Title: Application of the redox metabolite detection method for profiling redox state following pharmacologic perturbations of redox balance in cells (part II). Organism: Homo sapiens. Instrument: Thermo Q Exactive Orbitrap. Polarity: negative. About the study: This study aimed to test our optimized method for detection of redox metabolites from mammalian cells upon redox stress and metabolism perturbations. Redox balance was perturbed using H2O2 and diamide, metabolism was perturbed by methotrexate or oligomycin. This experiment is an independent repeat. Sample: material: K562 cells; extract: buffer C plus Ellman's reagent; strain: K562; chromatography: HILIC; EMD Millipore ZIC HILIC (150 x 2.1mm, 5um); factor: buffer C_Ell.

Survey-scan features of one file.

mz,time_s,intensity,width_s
336.046,491,9.7e4,6
378.966,491,8.3e4,6
413.072,491,8.1e4,6
154.015,491,7.5e4,28
341.833,491,6.9e4,8
362.042,491,6.2e4,6
405.008,492,2.9e5,12
503.006,492,2.8e5,12
324.099,493,5.9e5,12
341.019,493,5.1e5,11
306.052,493,4.4e5,12
211.001,493,4.0e5,11
309.064,493,4.0e5,6
369.014,493,2.9e5,12
203.054,493,2.4e5,13
334.047,493,2.3e5,6
418.996,493,1.6e5,8
355.106,493,1.6e5,8
337.059,493,1.4e5,9
446.991,493,1.2e5,6
475.011,493,1.1e5,10
317.109,493,9.8e4,12
308.068,493,8.9e4,6
585.025,493,8.6e4,8
299.062,493,7.2e4,6
563.043,494,4.2e5,10
481.023,494,3.0e5,12
529.000,494,2.6e5,8
163.062,495,2.2e5,17
228.951,495,1.5e5,11
369.050,495,1.4e5,12
140.984,495,1.3e5,13
295.013,495,1.0e5,9
157.012,495,8.6e4,19
694.926,495,8.6e4,23
222.765,495,7.5e4,6
371.137,495,6.8e4,9
278.057,496,7.6e5,10
313.024,496,3.0e5,11
463.013,496,2.3e5,12
391.001,496,1.2e5,8
323.008,496,9.3e4,11
96.970,497,9.0e5,6
138.968,497,7.7e5,15
74.007,497,7.4e5,15
154.963,497,6.2e5,15
197.979,497,3.8e5,17
316.976,497,3.5e5,18
226.000,497,3.4e5,9
135.036,497,3.0e5,9
126.968,497,2.6e5,11
679.960,497,2.5e5,19
508.005,497,2.2e5,17
316.966,497,1.7e5,18
117.997,497,1.5e5,13
110.991,497,1.5e5,17
114.476,497,1.4e5,13
107.991,497,1.3e5,9
317.021,497,1.2e5,15
416.917,497,1.1e5,9
359.066,497,8.2e4,9
371.067,497,7.2e4,14
640.002,497,6.9e4,11
312.994,497,6.7e4,6
372.949,497,6.4e4,15
356.971,497,6.1e4,6
341.055,499,1.7e5,11
414.969,499,1.4e5,17
375.016,499,8.0e4,9
123.999,500,8.1e5,17
198.986,500,3.6e5,17
70.557,500,3.4e5,13
320.983,500,2.5e5,10
70.556,500,1.9e5,13
125.007,500,1.9e5,15
129.092,500,1.8e5,61
79.249,500,1.8e5,17
231.955,500,1.6e5,15
700.939,500,1.6e5,19
300.040,500,1.2e5,6
527.029,500,1.2e5,13
72.999,500,1.0e5,13
351.003,500,8.9e4,13
397.008,500,8.9e4,15
72.998,500,8.8e4,15
399.096,500,8.7e4,18
252.935,500,6.6e4,9
640.995,500,6.5e4,9
678.958,501,8.7e5,17
271.949,501,2.1e5,14
108.004,502,6.5e5,17
197.977,502,5.1e5,17
78.919,502,4.0e5,13
151.994,502,2.3e5,17
262.996,502,2.2e5,16
197.999,502,2.0e5,13
528.079,502,2.0e5,16
672.941,502,2.0e5,16
491.008,502,1.9e5,17
379.016,502,1.7e5,9
